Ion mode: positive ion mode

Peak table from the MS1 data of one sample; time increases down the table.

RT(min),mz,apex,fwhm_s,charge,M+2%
11.50,350.834,1.1e4,1,-,-
11.50,258.892,9.0e3,2,-,-
11.50,220.873,8.8e3,1,-,-
11.50,100.110,8.3e3,1,-,-
11.50,88.025,5.7e3,1,-,-
11.50,101.950,4.4e3,3,-,-
11.50,464.810,4.0e3,3,-,-
11.50,317.051,4.0e3,35,-,-
11.50,428.007,3.8e3,2,-,-
11.50,192.939,3.6e3,2,-,-
11.51,216.086,3.7e3,22,-,-
11.52,239.962,3.4e3,4,-,-
11.54,260.925,3.9e3,3,-,-
11.55,219.896,4.3e3,6,-,-
11.56,231.904,3.9e3,2,-,-
11.56,162.007,3.6e3,32,-,-
11.59,272.936,4.1e3,3,-,-
11.60,218.977,4.9e3,3,-,-
11.61,218.974,4.4e3,6,-,-
11.64,231.907,4.1e3,3,-,-
11.64,162.005,3.7e3,8,-,-
11.65,219.899,3.8e3,9,-,-
11.65,257.979,5.4e3,6,-,-
11.70,231.904,4.0e3,3,-,-
11.70,260.925,3.6e3,7,-,-
11.71,126.989,3.7e3,13,-,-
11.72,279.907,4.2e3,8,-,-
11.75,273.951,1.3e4,63,-,-
11.75,162.009,3.8e3,2,-,-
11.75,272.936,3.9e3,3,-,-
11.75,260.922,3.5e3,2,-,-
11.76,231.907,4.5e3,3,-,-
11.76,279.910,3.8e3,3,-,-
11.77,236.939,6.3e3,7,-,-
11.79,272.933,3.9e3,3,-,-
11.82,273.955,1.2e4,3,-,-
11.85,137.985,3.6e3,6,-,-
11.86,279.907,3.8e3,2,-,-
11.96,137.987,3.4e3,2,-,-
11.98,158.026,2.8e4,78,-,-
